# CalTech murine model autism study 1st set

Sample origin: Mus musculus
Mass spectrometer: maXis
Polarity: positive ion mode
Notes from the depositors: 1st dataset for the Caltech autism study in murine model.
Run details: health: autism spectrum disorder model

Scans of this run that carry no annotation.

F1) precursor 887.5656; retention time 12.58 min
184.074 (48), 283.019 (12), 339.291 (6), 341.304 (19), 342.314 (9), 625.514 (32), 626.524 (12), 627.532 (100), 628.536 (42), 629.545 (14), 630.539 (6), 883.516 (8), 884.529 (7), 885.531 (8)

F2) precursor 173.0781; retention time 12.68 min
130.066 (19), 137.134 (11), 173.080 (100)

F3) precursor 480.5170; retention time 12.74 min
104.107 (1), 149.135 (2), 156.145 (2), 224.135 (2), 243.234 (2), 256.261 (9), 313.863 (2), 365.189 (2), 465.344 (1), 478.326 (4), 478.367 (2), 478.501 (3), 478.533 (1), 480.517 (100)

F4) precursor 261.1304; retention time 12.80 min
98.104 (6), 133.979 (6), 175.039 (4), 177.126 (9), 183.100 (6), 219.162 (5), 241.863 (3), 261.130 (100)

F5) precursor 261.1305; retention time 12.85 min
137.962 (12), 164.103 (7), 189.087 (9), 206.111 (7), 233.101 (8), 234.889 (4), 243.137 (7), 245.157 (7), 261.130 (100)

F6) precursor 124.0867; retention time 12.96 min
123.055 (24), 123.091 (17), 123.159 (1), 123.963 (2), 124.039 (25), 124.087 (100), 124.125 (1)

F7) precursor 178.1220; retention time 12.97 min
101.060 (13), 109.859 (7), 119.049 (23), 128.963 (12), 135.102 (6), 141.074 (10), 178.125 (100)

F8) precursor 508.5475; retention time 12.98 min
176.204 (3), 184.075 (2), 228.087 (3), 242.276 (2), 256.269 (13), 257.274 (4), 270.317 (2), 283.261 (4), 325.000 (4), 326.357 (3), 367.329 (3), 463.273 (3), 506.322 (3), 508.549 (100)

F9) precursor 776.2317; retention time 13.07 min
184.074 (100), 223.063 (28), 225.044 (22), 267.001 (21), 281.053 (21), 285.008 (20), 299.062 (47), 355.068 (62), 356.068 (23), 357.070 (28), 359.029 (26), 371.101 (63), 445.118 (40), 776.238 (24)

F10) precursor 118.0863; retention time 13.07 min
97.998 (4), 118.086 (100)

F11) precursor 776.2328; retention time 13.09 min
146.983 (37), 184.073 (100), 223.064 (41), 225.044 (42), 281.054 (25), 299.066 (39), 341.021 (29), 355.070 (94), 356.068 (22), 371.103 (82), 372.101 (27), 445.119 (41), 772.614 (38), 774.538 (22)

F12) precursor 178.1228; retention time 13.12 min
119.047 (32), 128.961 (5), 136.929 (7), 138.104 (6), 154.966 (7), 173.942 (7), 178.124 (100)

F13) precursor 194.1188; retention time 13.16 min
121.084 (21), 135.044 (100), 135.089 (23), 135.117 (23), 136.046 (27), 153.076 (13), 157.141 (23)

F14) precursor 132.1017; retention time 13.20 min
86.098 (100), 87.102 (11), 88.006 (27), 97.009 (50), 100.015 (12), 101.011 (31), 109.019 (15), 111.022 (64), 112.017 (24), 120.025 (12), 120.973 (20), 121.970 (20), 124.962 (13), 132.103 (97)

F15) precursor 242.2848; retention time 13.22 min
85.104 (7), 116.963 (6), 159.968 (9), 195.959 (3), 199.150 (7), 200.012 (15), 201.972 (6), 230.871 (6), 233.899 (11), 242.287 (100)

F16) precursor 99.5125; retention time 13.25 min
74.940 (8), 79.000 (34), 83.999 (11), 87.865 (13), 88.005 (96), 89.002 (16), 90.941 (13), 92.955 (9), 93.001 (13), 97.010 (100), 98.001 (15)

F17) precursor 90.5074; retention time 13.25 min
79.000 (33), 88.005 (100)

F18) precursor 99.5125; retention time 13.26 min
79.000 (40), 79.999 (19), 83.996 (32), 88.006 (100), 88.052 (11), 89.004 (20), 92.950 (10), 93.003 (8), 97.010 (92), 98.006 (33)

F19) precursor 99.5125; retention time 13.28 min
74.919 (3), 74.936 (6), 78.998 (15), 79.997 (4), 83.997 (6), 88.004 (100), 89.003 (8), 91.011 (4), 92.949 (5), 92.994 (4), 96.966 (4), 97.009 (67), 98.005 (16)

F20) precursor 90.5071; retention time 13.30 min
78.000 (7), 78.998 (13), 79.020 (6), 83.044 (5), 83.999 (9), 84.995 (8), 87.004 (14), 88.004 (100)

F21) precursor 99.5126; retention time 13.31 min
79.000 (12), 79.997 (4), 84.950 (4), 87.005 (6), 88.004 (71), 89.001 (20), 91.006 (8), 92.941 (5), 93.002 (5), 96.012 (17), 97.009 (100), 98.008 (20)

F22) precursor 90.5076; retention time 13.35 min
77.999 (23), 78.999 (10), 79.018 (9), 83.001 (5), 83.996 (7), 86.016 (3), 87.004 (100), 87.074 (5), 88.004 (74), 89.002 (6)

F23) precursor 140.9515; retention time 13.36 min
96.970 (16), 98.974 (100), 103.956 (12), 113.965 (26), 115.964 (20), 116.986 (21), 118.965 (10), 119.968 (15), 126.970 (40), 127.972 (15), 128.963 (20), 130.029 (11), 133.972 (11), 140.951 (91)

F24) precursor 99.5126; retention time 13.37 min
74.936 (5), 77.999 (22), 78.999 (7), 82.995 (18), 87.004 (100), 88.004 (21), 88.998 (5), 92.013 (6), 93.000 (6), 96.009 (16), 96.933 (6), 97.010 (83), 98.008 (24)

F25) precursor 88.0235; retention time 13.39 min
77.999 (100), 86.007 (36)

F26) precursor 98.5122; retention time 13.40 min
78.001 (36), 78.999 (33), 86.010 (14), 87.004 (100), 88.007 (12), 89.006 (14), 93.890 (9), 96.011 (83), 97.010 (38)

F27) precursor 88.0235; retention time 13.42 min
76.999 (30), 83.997 (22), 86.008 (100)

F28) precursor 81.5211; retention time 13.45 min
75.011 (13), 76.516 (38), 79.019 (100)

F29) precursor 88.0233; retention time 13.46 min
77.000 (22), 77.996 (39), 81.999 (18), 86.005 (100)

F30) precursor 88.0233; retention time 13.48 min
74.938 (15), 77.001 (100), 77.998 (39), 82.994 (35), 86.007 (91)

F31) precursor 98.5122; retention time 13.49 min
78.000 (18), 82.998 (8), 86.008 (5), 87.005 (100), 88.005 (12), 88.023 (3), 89.004 (9), 90.010 (4), 90.912 (4), 90.948 (7), 96.009 (59)

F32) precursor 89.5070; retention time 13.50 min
77.002 (4), 77.999 (26), 86.006 (14), 87.005 (100)

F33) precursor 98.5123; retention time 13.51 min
77.999 (13), 83.001 (5), 86.007 (6), 87.004 (100), 88.004 (5), 96.010 (44), 97.010 (12)

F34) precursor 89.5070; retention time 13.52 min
78.000 (17), 82.996 (4), 86.007 (8), 87.004 (100)

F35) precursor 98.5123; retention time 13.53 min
77.998 (25), 78.999 (4), 81.961 (3), 82.998 (9), 86.007 (19), 87.004 (100), 88.006 (9), 90.008 (9), 90.945 (8), 94.030 (3), 96.009 (63), 97.007 (9)

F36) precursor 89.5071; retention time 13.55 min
77.002 (6), 77.999 (21), 86.006 (12), 87.004 (100)

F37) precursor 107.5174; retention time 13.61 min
77.002 (57), 86.008 (100), 87.003 (25), 88.945 (18), 90.948 (19), 95.014 (20), 97.950 (17), 103.014 (15), 104.021 (34)

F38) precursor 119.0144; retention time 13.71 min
83.937 (14), 86.947 (11), 87.003 (24), 94.947 (17), 99.010 (37), 107.016 (13), 108.015 (100), 109.009 (16), 112.979 (20), 113.964 (30), 114.969 (12), 115.961 (11), 117.044 (15), 119.012 (38)

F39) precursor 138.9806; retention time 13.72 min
79.021 (14), 90.946 (19), 98.975 (27), 99.947 (100), 100.943 (16), 113.965 (15), 114.969 (14), 115.967 (15), 116.970 (24), 117.969 (15), 119.016 (13), 121.933 (15), 126.971 (39), 128.995 (13)

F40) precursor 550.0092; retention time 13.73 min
115.960 (16), 133.965 (5), 247.989 (4), 321.929 (4), 341.937 (5), 429.236 (4), 464.958 (4), 476.879 (4), 491.372 (4), 506.026 (4), 526.996 (100), 527.500 (8), 529.502 (5), 538.507 (7)

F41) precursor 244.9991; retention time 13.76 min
129.958 (16), 132.969 (13), 150.970 (17), 156.982 (14), 157.966 (18), 174.979 (14), 175.978 (45), 190.987 (13), 193.990 (16), 202.980 (14), 204.977 (18), 221.984 (100), 222.989 (24), 234.850 (12)

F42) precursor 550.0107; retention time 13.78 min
115.959 (24), 133.970 (13), 342.927 (9), 359.396 (5), 452.812 (5), 470.978 (7), 475.769 (5), 484.375 (5), 526.944 (5), 526.997 (100), 527.497 (29), 537.510 (8), 538.503 (16), 545.953 (5)

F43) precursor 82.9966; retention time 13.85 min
77.015 (79), 79.518 (100), 80.532 (85)

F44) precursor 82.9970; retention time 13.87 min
76.999 (55), 77.998 (100), 79.520 (46), 82.998 (65)

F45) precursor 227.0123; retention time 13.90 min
98.976 (45), 102.943 (21), 113.966 (100), 116.988 (49), 140.003 (43), 143.959 (28), 144.981 (49), 157.987 (40), 158.014 (58), 161.975 (19), 163.941 (34), 185.987 (28), 186.976 (21), 204.016 (17)

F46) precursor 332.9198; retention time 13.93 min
200.869 (13), 204.879 (17), 208.878 (14), 222.902 (16), 254.886 (25), 267.891 (21), 279.088 (12), 281.886 (13), 281.910 (13), 284.892 (13), 290.882 (13), 308.897 (49), 309.906 (100), 326.901 (16)

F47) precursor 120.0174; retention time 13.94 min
74.953 (5), 78.996 (6), 88.001 (5), 88.951 (3), 96.008 (18), 99.010 (27), 99.999 (5), 102.015 (10), 102.074 (9), 108.015 (100), 111.966 (12), 112.980 (22), 113.964 (21), 117.014 (8)

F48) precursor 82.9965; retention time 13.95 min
78.002 (100), 79.021 (66)

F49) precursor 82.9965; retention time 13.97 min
77.982 (49), 78.000 (100)

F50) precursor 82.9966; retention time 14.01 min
81.182 (100)

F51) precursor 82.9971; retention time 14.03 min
77.999 (76), 78.499 (100), 80.035 (85), 82.997 (97)

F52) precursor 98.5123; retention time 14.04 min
77.000 (6), 77.999 (40), 86.007 (8), 87.004 (100), 89.964 (4), 90.006 (3), 90.950 (5), 95.014 (7), 96.010 (45)

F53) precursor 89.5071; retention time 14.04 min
77.999 (25), 82.996 (6), 86.007 (7), 87.004 (100)

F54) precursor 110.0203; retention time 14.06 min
77.999 (33), 82.996 (7), 86.006 (10), 87.004 (100), 96.009 (34), 97.001 (3), 98.015 (12), 99.013 (44), 99.948 (6), 110.020 (7)

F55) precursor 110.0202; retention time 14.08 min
77.002 (4), 77.999 (32), 82.998 (10), 86.007 (6), 87.004 (100), 95.015 (4), 96.010 (38), 98.015 (8), 99.014 (46), 99.947 (8), 108.018 (4), 110.020 (7)

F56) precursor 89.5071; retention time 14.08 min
77.999 (16), 82.997 (4), 86.006 (9), 87.005 (100)

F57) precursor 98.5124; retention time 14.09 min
77.999 (22), 82.998 (11), 87.004 (100), 88.005 (4), 88.953 (7), 90.009 (5), 95.014 (4), 96.009 (68), 96.068 (5)

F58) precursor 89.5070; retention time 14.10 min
77.999 (21), 86.007 (9), 87.004 (100)

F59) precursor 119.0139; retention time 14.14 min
74.953 (36), 90.953 (50), 96.012 (62), 107.994 (30), 108.015 (88), 113.965 (100), 119.012 (55)

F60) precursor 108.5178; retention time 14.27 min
78.000 (25), 86.006 (28), 87.004 (100), 90.908 (6), 95.011 (5), 96.008 (23), 97.961 (16), 98.018 (26), 100.991 (6), 104.027 (10), 106.034 (11)
